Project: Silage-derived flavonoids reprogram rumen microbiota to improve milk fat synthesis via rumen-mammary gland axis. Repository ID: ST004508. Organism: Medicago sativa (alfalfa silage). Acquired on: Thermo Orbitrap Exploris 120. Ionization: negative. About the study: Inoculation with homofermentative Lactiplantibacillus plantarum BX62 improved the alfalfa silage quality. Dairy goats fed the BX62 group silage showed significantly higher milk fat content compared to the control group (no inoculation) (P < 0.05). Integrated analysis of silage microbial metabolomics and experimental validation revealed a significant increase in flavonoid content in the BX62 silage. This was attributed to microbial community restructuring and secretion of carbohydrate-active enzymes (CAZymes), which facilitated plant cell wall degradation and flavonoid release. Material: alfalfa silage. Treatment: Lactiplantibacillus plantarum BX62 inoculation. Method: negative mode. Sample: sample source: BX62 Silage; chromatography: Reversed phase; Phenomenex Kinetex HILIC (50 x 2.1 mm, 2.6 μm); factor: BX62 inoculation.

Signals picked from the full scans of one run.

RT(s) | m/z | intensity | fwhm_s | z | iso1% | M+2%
1 | 130.0868 | 2.0e6 | 6 | - | - | -
6 | 141.0165 | 6.5e6 | 4 | - | - | -
9 | 141.0165 | 7.0e6 | 8 | - | - | -
17 | 141.0165 | 6.0e6 | 2 | - | - | -
19 | 283.0275 | 3.4e6 | 2 | 1 | 20 | 13
19 | 236.9912 | 4.0e6 | 3 | - | - | -
19 | 348.9845 | 2.4e6 | 2 | 1 | 30 | 27
19 | 321.9644 | 2.4e6 | 3 | 1 | 31 | 57
19 | 383.0278 | 1.5e6 | 2 | 1 | 37 | 27
19 | 425.0384 | 1.4e6 | 2 | 1 | 31 | 24
19 | 203.9989 | 1.1e6 | 3 | - | - | -
19 | 379.0020 | 5.5e6 | 3 | 1 | 42 | 27
19 | 461.0037 | 2.5e6 | 3 | 1 | 43 | 81
19 | 313.0252 | 2.1e6 | 3 | 1 | 33 | 27
19 | 563.0015 | 1.9e6 | 2 | 1 | 45 | -
19 | 561.0032 | 1.9e6 | 2 | - | - | -
19 | 332.9752 | 1.3e6 | 3 | 1 | 16 | -
19 | 588.0210 | 1.3e6 | 2 | - | - | -
19 | 335.9730 | 1.2e6 | 3 | - | - | -
19 | 455.0363 | 1.1e6 | 3 | 1 | 46 | -
19 | 590.0201 | 1.1e6 | 2 | 1 | 34 | -
19 | 446.0109 | 9.9e5 | 2 | - | - | -
20 | 525.0256 | 6.5e6 | 2 | - | - | -
20 | 601.0250 | 3.9e6 | 2 | 1 | 57 | 62
20 | 401.0258 | 3.5e6 | 2 | 1 | 40 | 40
20 | 488.0212 | 2.5e6 | 2 | 1 | 47 | 49
20 | 727.0601 | 2.4e6 | 2 | - | - | -
20 | 687.0493 | 2.3e6 | 2 | 1 | 65 | 33
20 | 669.0371 | 2.3e6 | 2 | 1 | 56 | -
20 | 729.0583 | 2.2e6 | 2 | 1 | 49 | 35
20 | 667.0381 | 2.2e6 | 2 | - | - | -
20 | 728.0606 | 2.1e6 | 2 | - | - | -
20 | 643.0363 | 2.1e6 | 2 | 1 | 58 | 52
20 | 625.0275 | 2.0e6 | 2 | - | - | -
20 | 627.0262 | 1.9e6 | 2 | 1 | 48 | -
20 | 686.0512 | 1.8e6 | 2 | - | - | -
20 | 743.0388 | 1.8e6 | 2 | 1 | 68 | 88
20 | 685.0489 | 1.7e6 | 2 | - | - | -
20 | 668.0399 | 1.7e6 | 2 | - | - | -
20 | 626.0291 | 1.6e6 | 2 | - | - | -
20 | 543.0371 | 1.6e6 | 2 | - | - | -
20 | 545.0356 | 1.3e6 | 2 | - | - | -
20 | 562.0047 | 1.2e6 | 2 | - | - | -
20 | 544.0388 | 1.1e6 | 2 | - | - | -
20 | 787.0511 | 1.1e6 | 2 | - | - | -
20 | 418.9923 | 1.0e6 | 3 | - | - | -
20 | 483.0158 | 9.9e5 | 2 | - | - | -
20 | 629.0568 | 6.9e6 | 2 | 1 | 46 | 26
20 | 628.0591 | 6.7e6 | 2 | - | - | -
20 | 526.0271 | 5.2e6 | 2 | - | - | -
20 | 527.0246 | 4.8e6 | 2 | 1 | 43 | 25
20 | 329.0202 | 3.6e6 | 2 | 1 | 33 | 25
20 | 420.9615 | 3.2e6 | 2 | - | - | -
20 | 489.0439 | 3.1e6 | 2 | 1 | 27 | -
20 | 347.0307 | 3.0e6 | 2 | - | - | -
20 | 316.0124 | 2.9e6 | 2 | 1 | 28 | 30
20 | 541.0132 | 2.6e6 | 2 | - | - | -
20 | 322.9575 | 2.4e6 | 1 | - | - | -
20 | 683.0245 | 2.2e6 | 2 | 1 | 71 | 69
20 | 174.0012 | 1.7e6 | 3 | - | - | -
20 | 441.0130 | 1.6e6 | 2 | 1 | 41 | 27
20 | 287.0096 | 1.6e6 | 2 | 1 | 25 | 24
20 | 542.0145 | 1.6e6 | 2 | - | - | -
20 | 274.0020 | 1.6e6 | 2 | - | - | -
20 | 399.0018 | 1.4e6 | 2 | - | - | -
20 | 517.0008 | 1.4e6 | 2 | - | - | -
20 | 447.0332 | 1.3e6 | 2 | - | - | -
20 | 543.0109 | 1.2e6 | 2 | - | - | -
20 | 187.0090 | 1.1e6 | 3 | - | - | -
20 | 374.9895 | 1.0e6 | 2 | - | - | -
21 | 320.9610 | 7.2e6 | 1 | - | - | -
21 | 429.1197 | 3.5e6 | 2 | 1 | 37 | 36
21 | 287.1085 | 3.5e6 | 2 | - | - | -
21 | 98.9554 | 3.1e6 | 2 | - | - | -
21 | 299.0011 | 2.6e6 | 2 | 1 | 18 | -
21 | 273.0929 | 2.5e6 | 2 | - | - | -
21 | 322.9850 | 2.3e6 | 3 | - | - | -
21 | 415.1040 | 2.3e6 | 2 | - | - | -
21 | 238.9708 | 1.8e6 | 2 | - | - | -
21 | 280.9751 | 1.5e6 | 2 | - | - | -
21 | 387.1090 | 1.2e6 | 2 | - | - | -
21 | 243.0169 | 7.0e6 | 2 | 1 | 9 | -
21 | 294.9471 | 5.4e6 | 2 | 1 | 29 | 96
21 | 373.0461 | 5.2e6 | 2 | 1 | 34 | 25
21 | 337.0761 | 4.4e6 | 2 | - | - | -
21 | 501.1442 | 3.4e6 | 2 | 1 | 18 | -
21 | 223.0450 | 2.6e6 | 2 | - | - | -
21 | 276.9264 | 2.1e6 | 2 | - | - | -
21 | 355.0867 | 1.9e6 | 2 | - | - | -
21 | 315.0379 | 1.7e6 | 2 | - | - | -
21 | 252.9367 | 1.6e6 | 2 | - | - | -
21 | 298.9413 | 1.6e6 | 2 | - | - | -
21 | 229.9971 | 1.4e6 | 2 | - | - | -
21 | 254.9338 | 1.3e6 | 2 | - | - | -
21 | 311.9965 | 1.2e6 | 1 | - | - | -
21 | 275.1237 | 1.2e6 | 1 | - | - | -
21 | 228.0353 | 1.2e6 | 1 | - | - | -
21 | 334.9685 | 1.2e6 | 2 | - | - | -
21 | 281.0866 | 6.2e6 | 5 | - | - | -
21 | 207.0501 | 5.2e6 | 2 | - | - | -
21 | 231.0352 | 5.0e6 | 3 | 1 | 17 | 13
21 | 262.0556 | 4.2e6 | 2 | - | - | -
21 | 189.9754 | 3.5e6 | 1 | - | - | -
21 | 163.0241 | 2.8e6 | 3 | - | - | -
21 | 191.9728 | 1.5e6 | 1 | - | - | -
21 | 115.0031 | 1.0e6 | 2 | - | - | -
21 | 304.0511 | 1.0e6 | 1 | - | - | -
22 | 110.8985 | 5.0e6 | 2 | - | - | -
22 | 191.0189 | 3.6e6 | 3 | - | - | -
22 | 105.0189 | 3.5e6 | 5 | - | - | -
22 | 205.9619 | 1.6e6 | 1 | - | - | -
22 | 341.0033 | 1.6e6 | 2 | 1 | 32 | 32
22 | 206.0066 | 1.6e6 | 1 | - | - | -
22 | 244.0666 | 1.5e6 | 2 | - | - | -
22 | 206.9906 | 1.3e6 | 2 | - | - | -
22 | 275.0530 | 1.2e6 | 3 | - | - | -
22 | 365.0475 | 1.2e6 | 2 | - | - | -
22 | 222.9771 | 7.2e6 | 2 | - | - | -
22 | 108.9015 | 7.1e6 | 2 | - | - | -
22 | 132.9458 | 4.5e6 | 2 | - | - | -
22 | 204.9779 | 2.7e6 | 2 | - | - | -
22 | 224.9744 | 2.6e6 | 1 | - | - | -
22 | 243.9176 | 2.6e6 | 1 | - | - | -
22 | 320.0377 | 2.5e6 | 2 | - | - | -
22 | 323.0374 | 2.3e6 | 2 | - | - | -
22 | 262.0323 | 1.3e6 | 2 | - | - | -
22 | 267.9620 | 1.2e6 | 2 | - | - | -
22 | 245.0422 | 1.2e6 | 5 | - | - | -
22 | 353.0478 | 1.2e6 | 2 | - | - | -
22 | 206.9751 | 1.2e6 | 2 | - | - | -
22 | 219.0297 | 1.0e6 | 2 | - | - | -
22 | 293.0268 | 1.0e6 | 2 | - | - | -
22 | 147.9567 | 9.9e5 | 2 | - | - | -
23 | 306.0584 | 7.6e6 | 2 | 1 | 11 | -
23 | 162.9563 | 5.3e6 | 2 | - | - | -
23 | 145.0976 | 4.3e6 | 4 | 1 | 8 | -
23 | 247.0215 | 4.0e6 | 2 | - | - | -
23 | 276.0479 | 3.8e6 | 2 | 1 | 18 | -
23 | 191.9827 | 3.3e6 | 2 | - | - | -
23 | 319.0536 | 3.0e6 | 2 | - | - | -
23 | 113.0352 | 2.8e6 | 4 | - | - | -
23 | 186.0166 | 2.8e6 | 2 | - | - | -
23 | 200.0321 | 2.2e6 | 2 | - | - | -
23 | 161.9723 | 2.2e6 | 2 | - | - | -
23 | 171.0141 | 1.8e6 | 3 | - | - | -
23 | 329.0120 | 1.7e6 | 2 | - | - | -
23 | 260.0614 | 1.4e6 | 2 | - | - | -
23 | 290.0634 | 1.4e6 | 1 | - | - | -
23 | 359.0223 | 1.3e6 | 2 | - | - | -
23 | 175.9879 | 1.3e6 | 2 | - | - | -
23 | 207.0864 | 1.2e6 | 2 | - | - | -
23 | 172.0010 | 1.2e6 | 2 | - | - | -
23 | 333.1054 | 1.2e6 | 2 | - | - | -
23 | 291.0112 | 1.1e6 | 3 | - | - | -
23 | 193.9798 | 1.1e6 | 1 | - | - | -
23 | 263.0163 | 1.0e6 | 2 | - | - | -
23 | 389.0332 | 1.0e6 | 3 | - | - | -
23 | 216.0270 | 6.2e6 | 2 | - | - | -
23 | 187.0006 | 5.6e6 | 2 | - | - | -
23 | 259.0326 | 4.5e6 | 2 | - | - | -
23 | 230.0427 | 2.5e6 | 1 | - | - | -
23 | 288.0590 | 2.1e6 | 2 | - | - | -
23 | 187.0369 | 1.8e6 | 3 | - | - | -
23 | 71.0134 | 1.6e6 | 3 | - | - | -
23 | 202.0115 | 1.6e6 | 1 | - | - | -
23 | 275.0639 | 1.6e6 | 1 | - | - | -
23 | 259.0691 | 1.5e6 | 2 | - | - | -
23 | 145.0613 | 1.4e6 | 4 | - | - | -
23 | 325.1601 | 1.2e6 | 3 | - | - | -
23 | 245.0535 | 1.2e6 | 2 | - | - | -
23 | 227.0318 | 1.1e6 | 3 | - | - | -
23 | 268.1026 | 6.1e6 | 2 | 1 | 10 | -
23 | 312.1287 | 6.1e6 | 2 | 1 | 10 | -
23 | 181.0709 | 3.1e6 | 2 | - | - | -
23 | 402.1964 | 3.1e6 | 4 | 1 | 17 | -
23 | 339.1756 | 2.4e6 | 3 | - | - | -
23 | 173.0448 | 2.2e6 | 2 | - | - | -
23 | 273.0846 | 2.1e6 | 2 | - | - | -
23 | 121.0501 | 2.0e6 | 2 | - | - | -
23 | 298.1130 | 1.9e6 | 2 | - | - | -
23 | 261.0579 | 1.8e6 | 3 | - | - | -
23 | 147.0658 | 1.8e6 | 2 | - | - | -
23 | 226.0686 | 1.7e6 | 2 | - | - | -
23 | 271.0690 | 1.6e6 | 1 | - | - | -
23 | 302.0638 | 1.6e6 | 1 | - | - | -
23 | 159.0291 | 1.3e6 | 4 | - | - | -
23 | 270.1182 | 1.1e6 | 1 | - | - | -
23 | 419.0586 | 1.1e6 | 2 | - | - | -
23 | 184.9934 | 1.0e6 | 2 | - | - | -
24 | 239.0762 | 8.1e6 | 4 | 1 | 8 | -
24 | 87.0084 | 7.1e6 | 11 | - | - | -
24 | 202.1076 | 5.6e6 | 2 | - | - | -
24 | 242.0425 | 5.6e6 | 2 | - | - | -
24 | 164.0379 | 4.8e6 | 2 | - | - | -
24 | 282.1545 | 4.0e6 | 3 | 1 | 16 | -
24 | 342.1752 | 3.2e6 | 2 | - | - | -
24 | 211.0813 | 3.0e6 | 2 | - | - | -
24 | 271.1023 | 2.2e6 | 3 | - | - | -
24 | 180.0587 | 1.9e6 | 5 | - | - | -
24 | 286.0770 | 1.9e6 | 2 | - | - | -
